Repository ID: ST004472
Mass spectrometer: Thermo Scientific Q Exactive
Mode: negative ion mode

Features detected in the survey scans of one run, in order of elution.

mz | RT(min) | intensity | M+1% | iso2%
360.169 | 2.72 | 1.7e5 | - | -
283.416 | 2.72 | 1.1e5 | - | -
405.207 | 2.73 | 7.0e5 | 32 | -
301.165 | 2.73 | 6.8e5 | 15 | -
483.272 | 2.73 | 6.3e5 | 35 | -
461.290 | 2.73 | 6.1e5 | - | -
461.118 | 2.73 | 5.9e5 | - | -
267.090 | 2.73 | 5.0e5 | - | -
397.185 | 2.73 | 4.3e5 | 25 | -
309.101 | 2.73 | 3.8e5 | - | -
459.332 | 2.73 | 2.7e5 | - | -
486.227 | 2.73 | 2.7e5 | - | -
496.272 | 2.73 | 2.6e5 | - | -
518.358 | 2.73 | 2.5e5 | - | -
337.167 | 2.73 | 2.4e5 | - | -
467.242 | 2.73 | 2.1e5 | - | -
436.243 | 2.73 | 2.1e5 | - | -
329.096 | 2.73 | 2.0e5 | - | -
491.278 | 2.73 | 1.5e5 | - | -
299.081 | 2.73 | 1.5e5 | - | -
124.991 | 2.73 | 1.3e5 | - | -
169.050 | 2.73 | 1.3e5 | - | -
208.043 | 2.73 | 1.2e5 | - | -
417.588 | 2.73 | 8.6e5 | - | -
265.074 | 2.73 | 5.6e5 | - | -
594.240 | 2.73 | 5.3e5 | - | -
357.301 | 2.73 | 4.2e5 | - | -
345.149 | 2.73 | 3.3e5 | - | -
285.270 | 2.73 | 2.6e5 | - | -
479.110 | 2.73 | 2.5e5 | - | -
614.544 | 2.73 | 2.2e5 | - | -
217.017 | 2.73 | 2.0e5 | - | -
611.524 | 2.73 | 1.9e5 | - | -
448.064 | 2.73 | 1.9e5 | - | -
515.431 | 2.73 | 1.8e5 | - | -
542.242 | 2.73 | 1.5e5 | - | -
283.110 | 2.73 | 1.4e5 | - | -
212.129 | 2.73 | 1.4e5 | - | -
166.050 | 2.73 | 1.3e5 | - | -
258.991 | 2.73 | 1.2e5 | - | -
455.158 | 2.73 | 1.2e5 | - | -
417.042 | 2.74 | 8.1e5 | - | -
437.289 | 2.74 | 6.5e5 | - | -
415.306 | 2.74 | 6.4e5 | 20 | -
112.971 | 2.74 | 4.1e5 | - | -
188.075 | 2.74 | 2.7e5 | - | -
586.512 | 2.74 | 2.2e5 | - | -
487.400 | 2.74 | 2.0e5 | - | -
532.367 | 2.74 | 1.8e5 | - | -
107.050 | 2.74 | 1.7e5 | - | -
556.330 | 2.74 | 1.5e5 | - | -
125.097 | 2.74 | 1.4e5 | - | -
375.202 | 2.74 | 1.2e5 | - | -
434.553 | 2.74 | 1.1e5 | - | -
93.034 | 2.75 | 6.5e5 | - | -
297.614 | 2.75 | 3.0e5 | 25 | -
203.002 | 2.75 | 2.8e5 | - | -
225.092 | 2.75 | 2.4e5 | - | -
190.014 | 2.75 | 2.1e5 | - | -
349.086 | 2.75 | 1.8e5 | - | -
521.082 | 2.75 | 1.8e5 | - | -
431.338 | 2.75 | 1.6e5 | - | -
264.008 | 2.75 | 1.3e5 | - | -
481.256 | 2.75 | 1.3e5 | - | -
112.955 | 2.75 | 5.3e5 | - | -
417.603 | 2.75 | 5.0e5 | - | -
446.355 | 2.75 | 2.5e5 | - | -
130.944 | 2.75 | 2.4e5 | - | -
287.611 | 2.75 | 1.8e5 | - | -
401.291 | 2.75 | 1.7e5 | - | -
595.244 | 2.75 | 1.7e5 | - | -
412.217 | 2.75 | 1.6e5 | - | -
187.097 | 2.75 | 1.3e5 | - | -
390.535 | 2.76 | 6.3e5 | - | -
392.266 | 2.76 | 4.2e5 | - | -
410.221 | 2.76 | 3.8e5 | - | -
250.001 | 2.76 | 3.5e5 | - | -
429.195 | 2.76 | 3.1e5 | - | -
199.134 | 2.76 | 3.0e5 | - | -
237.149 | 2.76 | 2.4e5 | - | -
695.564 | 2.76 | 2.1e5 | - | -
477.112 | 2.76 | 1.9e5 | - | -
697.285 | 2.76 | 1.6e5 | - | -
250.993 | 2.76 | 1.6e5 | - | -
230.012 | 2.76 | 1.6e5 | - | -
463.306 | 2.76 | 1.5e5 | - | -
417.056 | 2.76 | 7.3e5 | - | -
372.274 | 2.76 | 4.8e5 | 15 | -
667.531 | 2.76 | 3.9e5 | - | -
373.258 | 2.76 | 3.1e5 | - | -
357.206 | 2.76 | 2.9e5 | - | -
76.970 | 2.76 | 2.6e5 | - | -
687.577 | 2.76 | 2.4e5 | - | -
441.230 | 2.76 | 1.6e5 | - | -
530.277 | 2.76 | 1.6e5 | - | -
100.737 | 2.76 | 1.4e5 | - | -
229.144 | 2.76 | 1.3e5 | - | -
135.971 | 2.77 | 3.6e5 | - | -
116.928 | 2.77 | 2.9e5 | - | -
262.002 | 2.77 | 2.7e5 | - | -
457.172 | 2.77 | 2.6e5 | - | -
233.012 | 2.77 | 1.8e5 | - | -
509.121 | 2.77 | 1.3e5 | - | -
97.450 | 2.77 | 1.0e5 | - | -
137.024 | 2.77 | 5.5e5 | - | -
314.975 | 2.77 | 4.9e5 | - | -
140.986 | 2.77 | 1.7e5 | - | -
275.045 | 2.77 | 1.5e5 | - | -
329.270 | 2.78 | 7.7e5 | 20 | -
264.636 | 2.78 | 5.7e5 | 21 | -
96.960 | 2.78 | 4.9e5 | - | -
376.270 | 2.78 | 3.9e5 | - | -
122.975 | 2.78 | 2.7e5 | - | -
299.043 | 2.78 | 2.4e5 | - | -
79.957 | 2.78 | 1.9e5 | - | -
209.097 | 2.78 | 1.3e5 | - | -
250.019 | 2.78 | 4.1e5 | - | -
130.944 | 2.78 | 2.7e5 | - | -
266.151 | 2.78 | 2.5e5 | - | -
201.113 | 2.78 | 2.0e5 | - | -
72.993 | 2.78 | 1.2e5 | - | -
99.008 | 2.78 | 1.2e5 | - | -
179.038 | 2.79 | 7.0e5 | - | -
451.205 | 2.79 | 4.0e5 | - | -
298.046 | 2.79 | 3.7e5 | - | -
172.991 | 2.79 | 3.7e5 | - | -
659.546 | 2.79 | 3.1e5 | 39 | -
609.509 | 2.79 | 2.3e5 | 54 | -
393.300 | 2.79 | 2.2e5 | - | -
668.536 | 2.79 | 1.9e5 | - | -
285.207 | 2.79 | 1.7e5 | - | -
633.509 | 2.79 | 1.6e5 | - | -
415.139 | 2.79 | 1.4e5 | - | -
250.027 | 2.79 | 1.3e5 | - | -
657.510 | 2.79 | 1.2e5 | - | -
281.176 | 2.79 | 1.2e5 | - | -
183.066 | 2.79 | 6.9e5 | - | -
297.243 | 2.79 | 4.8e5 | - | -
447.063 | 2.79 | 4.8e5 | - | -
453.203 | 2.79 | 4.1e5 | - | -
371.281 | 2.79 | 3.6e5 | - | -
363.264 | 2.79 | 2.8e5 | - | -
479.338 | 2.79 | 2.6e5 | - | -
452.308 | 2.79 | 2.1e5 | - | -
297.620 | 2.79 | 1.9e5 | - | -
224.137 | 2.79 | 1.3e5 | - | -
391.545 | 2.79 | 1.2e5 | - | -
771.505 | 2.80 | 1.4e5 | - | -
191.107 | 2.80 | 1.2e5 | - | -
122.033 | 2.80 | 3.8e5 | - | -
407.257 | 2.80 | 1.8e5 | - | -
197.118 | 2.80 | 1.2e5 | - | -
261.070 | 2.80 | 1.2e5 | - | -
99.926 | 2.80 | 1.0e5 | - | -
87.008 | 2.81 | 7.2e5 | - | -
585.509 | 2.81 | 4.6e5 | - | -
414.200 | 2.81 | 4.5e5 | - | -
503.207 | 2.81 | 3.4e5 | 38 | -
547.294 | 2.81 | 2.2e5 | - | -
457.186 | 2.81 | 2.1e5 | - | -
255.366 | 2.81 | 2.0e5 | - | -
359.207 | 2.81 | 1.6e5 | - | -
137.986 | 2.81 | 1.6e5 | - | -
347.243 | 2.81 | 1.2e5 | - | -
150.056 | 2.81 | 1.1e5 | - | -
129.092 | 2.81 | 7.5e5 | - | -
451.305 | 2.81 | 6.0e5 | - | -
613.956 | 2.81 | 3.7e5 | - | -
611.958 | 2.81 | 3.3e5 | - | -
315.253 | 2.81 | 3.0e5 | - | -
157.050 | 2.81 | 1.8e5 | - | -
252.884 | 2.81 | 1.8e5 | - | -
113.024 | 2.81 | 1.7e5 | - | -
337.167 | 2.81 | 1.7e5 | - | -
254.882 | 2.81 | 1.6e5 | - | -
459.368 | 2.81 | 1.6e5 | - | -
327.254 | 2.81 | 1.3e5 | - | -
418.048 | 2.81 | 1.1e5 | - | -
467.063 | 2.81 | 1.0e5 | - | -
493.122 | 2.82 | 5.6e5 | 30 | 90
532.031 | 2.82 | 4.3e5 | - | -
333.228 | 2.82 | 3.0e5 | - | -
461.347 | 2.82 | 3.0e5 | - | -
329.190 | 2.82 | 2.4e5 | - | -
473.553 | 2.82 | 2.3e5 | - | -
315.057 | 2.82 | 2.1e5 | - | -
568.173 | 2.82 | 1.9e5 | - | -
803.493 | 2.82 | 1.7e5 | - | -
827.400 | 2.82 | 1.5e5 | - | -
255.105 | 2.82 | 1.5e5 | - | -
547.080 | 2.82 | 1.3e5 | - | -
309.171 | 2.82 | 1.1e5 | - | -
449.173 | 2.82 | 7.4e5 | 29 | 33
313.119 | 2.82 | 6.4e5 | 22 | -
175.024 | 2.82 | 3.0e5 | - | -
459.202 | 2.82 | 3.0e5 | - | -
743.472 | 2.82 | 3.0e5 | - | -
473.544 | 2.82 | 2.4e5 | - | -
476.227 | 2.82 | 2.3e5 | - | -
468.159 | 2.82 | 2.2e5 | - | -
